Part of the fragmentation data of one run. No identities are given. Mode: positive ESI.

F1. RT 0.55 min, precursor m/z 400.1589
ions <- data.frame(Mz = c(137.0448, 132.0767, 90.0549, 136.0608, 110.0367, 138.0529, 133.0813, 87.0819, 119.0349, 183.1589),
  intensity = c(100, 72, 52, 14, 7, 4, 4, 3, 3, 2))

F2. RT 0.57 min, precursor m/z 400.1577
ions <- data.frame(Mz = c(137.0457, 132.0762, 90.0549, 136.0633, 133.0764, 115.0527, 138.0473, 148.0024, 114.0631, 201.9364),
  intensity = c(100, 82, 52, 19, 10, 4, 4, 4, 4, 4))

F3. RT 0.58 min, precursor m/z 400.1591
ions <- data.frame(Mz = c(137.0451, 132.0762, 90.0556, 136.0626, 87.0536, 119.0324, 91.0569, 86.0722, 138.0474, 130.0471),
  intensity = c(100, 93, 51, 9, 8, 6, 5, 5, 5, 4))

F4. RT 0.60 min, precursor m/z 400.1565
ions <- data.frame(Mz = c(137.0453, 132.0759, 90.0543, 136.0618, 119.0357, 138.0455, 110.0352, 87.0526, 133.0848, 125.0608),
  intensity = c(100, 89, 47, 13, 12, 7, 6, 5, 5, 4))

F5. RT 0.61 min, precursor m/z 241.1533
ions <- data.frame(Mz = c(241.1517, 184.0133, 149.9572, 211.0133, 85.0308, 127.0300, 187.0085, 91.0564, 150.0966, 172.9475),
  intensity = c(100, 40, 29, 25, 24, 20, 20, 19, 19, 18))

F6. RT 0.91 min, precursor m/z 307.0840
ions <- data.frame(Mz = c(84.0438, 130.0483, 85.0377, 231.0405, 136.0620, 162.0250, 185.0411, 236.9399, 96.0443, 177.0361),
  intensity = c(100, 27, 18, 16, 14, 13, 13, 12, 12, 12))

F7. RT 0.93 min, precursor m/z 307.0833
ions <- data.frame(Mz = c(84.0446, 80.0480, 123.0552, 85.0435, 155.0821, 185.0374, 130.0503, 76.0206, 291.0645, 95.0639),
  intensity = c(100, 36, 34, 33, 30, 29, 26, 25, 19, 17))

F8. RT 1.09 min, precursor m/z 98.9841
ions <- data.frame(Mz = c(98.9837, 80.9725),
  intensity = c(100, 11))

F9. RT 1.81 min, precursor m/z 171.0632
ions <- data.frame(Mz = c(84.9586, 102.9694, 95.0545, 105.0283, 138.0635, 156.0054, 82.0644, 91.0552, 125.9732, 83.0486),
  intensity = c(100, 36, 22, 19, 18, 17, 14, 13, 13, 13))

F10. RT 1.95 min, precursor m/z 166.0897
ions <- data.frame(Mz = c(84.9595, 120.0861, 137.0584, 77.0377, 107.0465, 116.9644, 131.0516, 90.9463, 97.9909, 109.0997),
  intensity = c(100, 56, 22, 19, 16, 16, 13, 12, 10, 10))

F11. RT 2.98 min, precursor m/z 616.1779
ions <- data.frame(Mz = c(498.1505, 557.1649, 616.1781, 497.1435, 499.1537, 558.1663, 483.1264, 496.1533, 484.1345, 555.1710),
  intensity = c(100, 63, 54, 42, 31, 24, 13, 7, 6, 5))

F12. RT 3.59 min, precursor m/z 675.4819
ions <- data.frame(Mz = c(349.2354, 184.0735, 350.2395, 86.0966, 125.0011, 104.1070, 81.0655, 137.0470, 345.2057, 105.0712),
  intensity = c(100, 32, 17, 11, 6, 4, 3, 3, 3, 2))

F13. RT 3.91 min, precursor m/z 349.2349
ions <- data.frame(Mz = c(349.2314, 105.0697, 79.0537, 95.0847, 347.2203, 161.1315, 181.0701, 96.0794, 81.0336, 82.0707),
  intensity = c(100, 46, 43, 34, 34, 29, 26, 24, 22, 21))

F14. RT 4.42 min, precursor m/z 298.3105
ions <- data.frame(Mz = c(298.3140, 81.0678, 109.1071, 121.0681, 107.0872, 256.2660, 83.0474, 132.0876, 93.0716, 169.1300),
  intensity = c(100, 24, 12, 10, 8, 8, 8, 7, 7, 7))

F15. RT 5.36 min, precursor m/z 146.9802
ions <- data.frame(Mz = c(123.9631, 133.9605, 100.9469, 122.9627, 84.0447, 130.0482, 132.0706, 100.1086, 80.9424, 82.9381),
  intensity = c(100, 27, 13, 13, 12, 12, 8, 7, 6, 5))

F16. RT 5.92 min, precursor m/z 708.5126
ions <- data.frame(Mz = c(495.2674, 439.2029, 327.0776, 383.1405, 607.3928, 551.3294, 663.4548, 251.0475, 496.2711, 608.3993),
  intensity = c(100, 81, 68, 65, 48, 46, 32, 31, 23, 21))

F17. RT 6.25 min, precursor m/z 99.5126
ions <- data.frame(Mz = c(97.0080, 98.0063, 93.9671, 74.9350, 92.9509),
  intensity = c(100, 26, 18, 16, 9))

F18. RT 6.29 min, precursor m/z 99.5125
ions <- data.frame(Mz = c(97.0099, 88.0067, 98.0052, 92.9457, 85.9380, 94.0524),
  intensity = c(100, 20, 20, 18, 9, 6))

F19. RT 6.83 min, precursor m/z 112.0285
ions <- data.frame(Mz = c(90.9464, 97.0104, 108.9571, 88.0047, 106.0162, 100.9395, 104.9526, 88.9524, 107.0150, 89.0021),
  intensity = c(100, 58, 55, 53, 26, 19, 17, 15, 15, 13))

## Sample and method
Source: Mus musculus
Instrument: maXis
Sample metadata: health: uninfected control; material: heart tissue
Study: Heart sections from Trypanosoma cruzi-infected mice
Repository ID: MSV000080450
